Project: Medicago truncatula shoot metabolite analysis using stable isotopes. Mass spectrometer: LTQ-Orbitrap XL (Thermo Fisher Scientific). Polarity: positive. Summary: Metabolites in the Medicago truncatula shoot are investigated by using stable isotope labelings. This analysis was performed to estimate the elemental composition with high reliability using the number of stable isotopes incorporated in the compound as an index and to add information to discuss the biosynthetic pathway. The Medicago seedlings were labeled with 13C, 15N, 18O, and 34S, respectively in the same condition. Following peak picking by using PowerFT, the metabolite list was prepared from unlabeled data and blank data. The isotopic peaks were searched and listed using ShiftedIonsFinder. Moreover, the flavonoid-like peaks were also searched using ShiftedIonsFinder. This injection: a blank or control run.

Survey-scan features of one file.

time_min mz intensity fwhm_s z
43.47 859.535 2.1e4 451 -
43.47 336.202 2.1e4 405 -
43.47 327.254 1.6e4 10 -
43.47 772.652 1.4e4 56 -
43.47 394.299 1.4e4 69 -
43.47 353.157 1.3e4 240 -
43.47 197.081 1.1e4 37 -
43.47 439.231 1.1e4 18 -
43.47 323.147 1.1e4 20 -
43.47 111.081 1.0e4 8 -
43.47 575.305 9.7e3 29 -
43.47 468.377 9.5e3 8 -
43.47 427.390 9.3e3 15 -
43.47 188.602 9.1e3 66 -
43.50 188.624 1.2e4 35 -
43.50 607.361 9.9e3 35 -
43.50 512.307 8.9e3 17 -
43.54 109.101 1.1e4 31 -
43.54 793.498 1.1e4 23 -
43.54 367.209 9.3e3 15 -
43.54 643.331 8.5e3 19 -
43.57 395.223 1.3e4 62 -
43.57 725.438 1.2e4 39 -
43.57 539.283 1.1e4 48 -
43.57 650.404 8.1e3 17 -
43.61 751.541 2.3e4 350 -
43.61 325.201 1.8e4 17 -
43.61 327.142 1.0e4 19 -
43.61 490.302 9.9e3 45 -
43.64 823.554 1.9e4 363 -
43.64 764.545 1.9e4 379 -
43.64 717.437 1.8e4 391 -
43.64 315.196 1.8e4 12 -
43.64 200.325 1.6e4 74 -
43.64 786.658 1.4e4 27 -
43.64 838.543 1.1e4 23 -
43.64 773.523 8.9e3 8 -
43.64 282.251 7.9e3 17 -
43.68 784.651 1.3e4 31 -
43.68 634.381 1.3e4 119 -
43.68 873.481 1.3e4 37 -
43.68 188.617 1.2e4 763 -
43.68 207.159 1.1e4 12 -
43.71 561.325 1.6e4 14 -
43.71 429.229 1.1e4 34 -
43.71 236.144 1.0e4 14 -
43.74 580.602 2.6e4 400 -
43.74 312.363 2.2e4 14 -
43.74 853.765 1.8e4 364 -
43.74 603.366 1.7e4 384 -
43.74 876.561 1.2e4 68 -
43.74 155.143 9.7e3 26 -
43.78 629.315 1.2e4 67 -
43.78 513.232 1.2e4 62 -
43.78 553.511 1.1e4 69 -
43.78 587.305 1.1e4 21 -
43.78 676.456 1.0e4 23 -
43.78 477.232 9.8e3 57 -
43.78 188.604 8.2e3 32 -
43.81 788.545 2.9e4 288 -
43.81 411.770 2.8e4 152 -
43.81 704.459 2.4e4 405 -
43.81 375.257 1.3e4 27 -
43.81 539.283 1.1e4 22 -
43.81 278.191 1.0e4 57 -
43.81 449.267 1.0e4 14 -
43.81 710.485 9.1e3 22 -
43.85 775.569 2.8e4 463 -
43.85 137.096 1.2e4 51 -
43.85 188.648 8.0e3 18 -
43.88 591.366 2.3e4 395 -
43.88 255.232 1.8e4 104 -
43.88 111.039 1.4e4 34 -
43.88 404.320 9.6e3 20 -
43.88 758.608 9.3e3 12 -
43.88 184.986 9.0e3 26 -
43.91 782.547 2.5e4 12 -
43.91 849.514 1.8e4 419 -
43.91 270.683 1.5e4 33 -
43.91 590.354 1.2e4 138 -
43.91 524.307 1.2e4 76 -
43.91 113.964 9.7e3 42 -
43.91 464.286 8.6e3 18 -
43.95 834.522 2.8e4 483 -
43.95 403.194 2.0e4 418 -
43.95 270.131 1.3e4 32 -
43.95 778.673 1.2e4 59 -
43.95 435.251 1.1e4 26 -
43.95 580.334 1.0e4 39 -
43.95 564.339 9.9e3 18 -
43.95 417.241 9.4e3 18 -
43.95 279.127 8.4e3 20 -
43.98 789.622 1.1e4 42 -
43.98 480.281 1.1e4 33 -
43.98 614.644 1.0e4 51 -
43.98 471.247 1.0e4 12 -
43.98 604.369 9.9e3 16 -
43.98 144.077 9.2e3 30 -
44.01 377.739 2.5e4 37 -
44.01 757.632 2.4e4 372 -
44.01 608.624 2.0e4 247 -
44.01 440.268 1.3e4 18 -
44.01 107.967 1.2e4 16 -
44.01 431.189 1.1e4 22 -
44.01 622.381 1.0e4 20 -
44.01 408.260 9.9e3 54 -
44.01 356.720 8.8e3 12 -
44.05 438.270 1.6e4 708 -
44.05 200.326 1.6e4 36 -
44.05 785.655 1.4e4 57 -
44.05 635.393 1.2e4 26 -
44.05 647.326 1.2e4 34 -
44.05 851.758 1.2e4 67 -
44.05 541.299 1.1e4 8 -
44.08 485.237 1.3e4 28 -
44.08 372.319 1.2e4 50 -
44.08 346.223 1.1e4 32 -
44.11 387.199 1.3e4 44 -
44.11 411.199 1.0e4 36 -
44.11 345.152 9.3e3 30 -
44.15 294.243 1.7e4 8 -
44.15 613.320 1.5e4 52 -
44.15 712.464 1.4e4 105 -
44.15 427.379 1.2e4 68 -
44.15 508.276 1.1e4 14 -
44.15 383.204 1.1e4 47 -
44.15 469.314 1.0e4 38 -
44.15 354.319 1.0e4 40 -
44.15 587.269 8.0e3 20 -
44.18 316.225 1.6e4 8 -
44.18 125.071 9.8e3 30 -
44.18 726.508 9.0e3 16 -
44.18 422.239 8.6e3 18 -
44.22 756.629 2.0e4 385 -
44.22 412.197 1.3e4 8 -
44.22 360.265 1.2e4 62 -
44.22 721.503 1.2e4 38 -
44.22 684.563 1.1e4 20 -
44.22 771.649 1.0e4 123 -
44.22 582.349 9.9e3 20 -
44.22 468.377 9.4e3 16 -
44.22 779.614 8.4e3 30 -
44.25 700.501 2.6e4 402 -
44.25 417.153 1.6e4 12 -
44.25 769.501 1.1e4 46 -
44.25 631.331 9.2e3 8 -
44.28 320.256 3.0e4 18 -
44.28 775.662 2.4e4 422 -
44.28 807.560 1.5e4 83 -
44.28 434.239 1.3e4 18 -
44.28 601.349 1.3e4 86 -
44.28 593.382 1.3e4 52 -
44.28 545.258 1.3e4 198 -
44.28 585.289 1.2e4 20 -
44.28 337.274 1.1e4 30 -
44.28 423.200 1.0e4 24 -
44.28 143.107 1.0e4 10 -
44.32 309.131 9.1e3 16 -
44.35 619.398 1.9e4 454 -
44.35 375.257 1.3e4 97 -
44.35 800.675 1.0e4 32 -
44.35 139.076 9.7e3 50 -
44.35 782.643 8.6e3 24 -
44.35 437.215 8.3e3 30 -
44.39 188.642 1.1e4 211 -
44.39 151.097 9.0e3 18 -
44.39 329.269 8.8e3 30 -
44.42 707.487 2.3e4 329 -
44.42 788.621 2.2e4 266 -
44.42 776.666 2.1e4 458 -
44.42 200.201 1.9e4 12 -
44.42 800.583 1.8e4 245 1
44.42 782.595 1.7e4 90 -
44.45 629.382 1.6e4 413 -
44.48 817.580 3.2e4 458 -
44.48 855.771 2.1e4 288 -
44.48 137.096 1.3e4 16 -
44.48 435.251 1.1e4 10 -
44.48 780.618 9.5e3 18 -
44.48 339.142 9.4e3 24 -
44.48 409.220 9.2e3 18 -
44.48 188.602 8.3e3 85 -
44.48 188.598 7.9e3 22 -
44.52 758.609 1.4e4 38 -
44.52 587.305 9.4e3 28 -
44.55 819.596 2.7e4 372 -
44.55 711.461 2.6e4 443 -
44.55 854.566 1.8e4 398 -
44.55 188.628 1.4e4 673 -
44.55 188.633 1.4e4 543 -
44.55 188.635 1.2e4 665 -
44.55 255.159 1.2e4 36 -
44.55 183.102 1.0e4 14 -
44.55 653.536 1.0e4 14 -
44.55 184.986 1.0e4 18 -
44.58 812.543 3.0e4 424 -
44.58 730.540 2.9e4 364 1
44.58 760.514 2.3e4 320 -
44.58 200.328 1.8e4 24 -
44.58 755.626 1.7e4 339 -
44.58 754.622 1.5e4 166 -
44.58 188.627 1.5e4 680 -
44.58 592.370 1.4e4 137 -
44.58 188.620 1.3e4 653 -
44.58 270.683 1.2e4 46 -
44.58 188.614 1.1e4 556 -
44.58 469.205 1.1e4 20 -
44.58 188.613 1.1e4 568 -
44.58 304.176 1.1e4 14 -
44.58 676.456 1.0e4 38 -
44.58 801.310 1.0e4 130 -
44.58 195.123 8.8e3 22 -
44.62 745.558 3.0e4 367 -
44.62 688.464 2.6e4 392 -
44.62 856.774 1.7e4 338 -
44.62 303.232 1.6e4 8 -
44.62 337.235 1.2e4 18 -
44.62 858.781 1.1e4 36 -
44.62 144.982 1.1e4 28 -
44.62 440.268 1.1e4 34 -
44.62 852.597 1.0e4 14 -
44.65 770.571 2.2e4 357 -
44.65 758.598 2.1e4 91 -
44.65 789.548 1.6e4 272 -
44.65 782.606 1.5e4 28 -
44.65 688.492 1.1e4 26 -
44.65 449.267 8.5e3 12 -
44.68 501.268 1.1e4 56 -
44.68 235.169 9.6e3 46 -
44.68 802.681 8.7e3 10 -
44.72 280.264 1.7e4 8 -
44.72 434.275 1.2e4 14 -
44.72 354.319 1.1e4 14 -
44.72 422.239 1.0e4 20 -
44.72 792.582 9.3e3 20 -
44.75 586.622 2.7e4 323 -
44.75 629.315 1.2e4 28 -
44.75 608.365 1.1e4 40 -
44.75 211.133 1.0e4 12 -
44.78 579.527 2.6e4 442 -
44.78 731.487 1.8e4 478 -
44.78 855.500 1.3e4 89 -
44.78 736.513 1.3e4 86 -
44.78 772.587 1.2e4 24 -
44.78 684.563 1.1e4 22 -
44.78 598.492 9.9e3 26 -
44.78 462.270 9.6e3 14 -
44.78 569.294 9.3e3 16 -
44.81 589.351 1.7e4 332 -
44.81 112.018 1.7e4 185 -
44.81 188.622 1.4e4 551 -
44.81 773.523 1.4e4 50 -
44.81 411.199 1.3e4 51 -
44.81 807.572 1.2e4 34 -
44.81 581.345 1.2e4 59 -
44.81 207.159 1.2e4 10 -
44.81 352.197 1.1e4 40 -
44.81 270.131 1.1e4 90 -
44.81 779.614 9.2e3 14 -
44.81 323.147 8.8e3 34 -
44.81 278.191 8.6e3 10 -
44.85 314.269 2.3e4 26 -
44.85 319.225 2.3e4 44 -
44.85 411.770 1.9e4 51 -
44.85 574.492 1.9e4 445 -
44.85 200.329 1.6e4 32 -
44.85 578.595 1.4e4 302 -
44.85 513.232 1.3e4 66 -
44.85 876.561 1.2e4 70 -
44.85 678.471 1.1e4 18 -
44.85 576.824 1.1e4 18 -
44.85 100.521 1.1e4 12 -
44.85 274.159 1.1e4 40 -
44.85 851.758 1.1e4 123 -
44.85 323.240 1.0e4 44 -
44.85 568.333 1.0e4 37 -
44.85 144.077 9.9e3 20 -
44.85 635.393 9.6e3 14 -
44.85 329.269 9.1e3 18 -
44.85 299.258 9.0e3 12 -
44.85 417.241 9.0e3 26 -
44.85 576.738 8.9e3 26 -
44.88 814.635 3.0e4 418 -
44.88 743.543 2.9e4 347 -
44.88 701.440 1.6e4 368 -
44.88 445.224 1.6e4 330 -
44.88 464.286 1.1e4 28 -
44.88 125.071 1.1e4 12 -
44.88 781.621 1.1e4 49 -
44.88 802.681 1.0e4 12 -
44.88 101.060 9.8e3 36 -
44.88 188.647 9.5e3 60 -
44.91 758.634 2.7e4 181 -
44.91 579.598 2.0e4 368 -
44.91 769.558 1.7e4 350 -
44.91 212.632 1.4e4 26 -
44.91 102.536 1.2e4 12 -
44.91 807.559 1.2e4 12 -
44.91 337.235 1.2e4 10 -
44.91 796.548 1.1e4 20 -
44.91 255.159 1.1e4 28 -
44.94 279.126 3.2e4 20 -
44.94 760.642 2.1e4 339 -
44.94 758.539 2.1e4 68 -
44.94 782.538 1.7e4 45 -
44.94 715.475 1.5e4 381 -
44.94 531.278 1.1e4 26 -
44.94 374.218 1.0e4 32 -
44.98 609.627 1.7e4 295 -
44.98 601.519 1.5e4 263 -
44.98 785.655 1.3e4 178 -
44.98 266.191 1.2e4 18 -
44.98 360.238 1.1e4 30 -
44.98 591.300 1.1e4 44 -
44.98 183.102 9.3e3 8 -
44.98 801.585 9.3e3 12 -
44.98 780.617 8.7e3 10 -
44.98 800.675 8.5e3 20 -
45.01 597.489 2.1e4 377 -
45.01 731.326 1.8e4 14 -
45.01 722.497 1.6e4 245 -
45.01 358.980 1.6e4 22 -
45.01 410.302 1.4e4 8 -
45.01 712.464 1.4e4 142 -
45.01 676.456 1.1e4 10 -
45.01 553.511 1.1e4 63 -
45.04 468.377 1.1e4 34 -
45.04 686.448 1.1e4 22 -
45.04 397.755 8.8e3 20 -
45.04 709.444 7.7e3 20 -
45.08 777.669 2.0e4 290 -
45.08 271.227 1.6e4 53 -
45.11 806.556 2.2e4 323 -
45.11 615.415 1.3e4 18 -
45.11 689.494 1.1e4 39 -
45.11 115.075 1.1e4 24 -
45.11 387.199 1.1e4 22 -
45.11 603.299 1.0e4 49 -
45.11 427.379 9.5e3 14 -
45.11 480.281 9.2e3 22 -
45.11 779.614 9.1e3 55 -
45.15 301.217 1.6e4 14 -
45.15 422.239 1.0e4 12 -
45.15 478.302 1.0e4 24 -
45.15 467.226 9.3e3 22 -
45.18 539.283 1.0e4 51 -
45.18 137.096 9.6e3 25 -
45.18 171.138 8.3e3 20 -
45.21 813.546 1.5e4 134 -
45.21 722.471 1.4e4 118 -
45.21 804.688 1.3e4 103 -
45.21 653.536 1.3e4 32 -
45.21 524.307 1.0e4 16 -
45.24 728.458 1.1e4 28 -
45.24 629.315 1.1e4 33 -
45.24 372.319 1.1e4 55 -
45.24 383.204 9.2e3 22 -
45.24 304.176 8.3e3 10 -
45.27 675.488 3.1e4 412 -
45.27 751.295 2.2e4 12 -
45.27 854.768 2.1e4 256 -
45.27 610.631 1.9e4 386 -
45.27 758.608 1.6e4 105 -
45.27 299.240 1.5e4 209 -
45.27 713.494 1.5e4 18 -
45.27 786.658 1.4e4 113 -
45.27 404.265 1.1e4 32 -
45.27 613.320 1.1e4 47 -
45.27 501.268 1.0e4 49 -
45.27 547.273 9.3e3 34 -
45.27 378.249 8.6e3 12 -
45.31 815.564 3.2e4 488 -
45.31 735.482 2.8e4 491 -
45.31 672.469 2.5e4 352 -
45.31 758.545 2.2e4 83 -
45.31 508.276 1.4e4 30 -
45.31 469.205 1.3e4 24 -
45.31 608.393 1.3e4 10 -
45.31 498.328 1.1e4 38 -
45.31 838.543 1.1e4 26 -
45.31 153.091 1.0e4 38 -
45.31 462.271 1.0e4 51 -
45.31 534.328 1.0e4 36 -
45.31 604.370 9.9e3 32 -
45.31 721.503 9.9e3 18 -
45.31 598.492 8.7e3 22 -
45.31 622.344 8.7e3 22 -
45.31 144.077 8.7e3 20 -
45.34 741.548 2.7e4 589 -
45.34 758.634 2.3e4 130 -
45.34 732.555 1.9e4 307 -
45.34 603.366 1.5e4 161 -
45.34 667.480 1.4e4 28 -
45.34 710.485 1.1e4 61 -
45.37 759.638 2.6e4 334 -
45.37 675.444 1.9e4 432 -
45.37 200.330 1.6e4 33 -
45.37 188.631 1.3e4 656 -
45.37 471.247 1.1e4 16 -
45.37 803.685 1.1e4 47 -
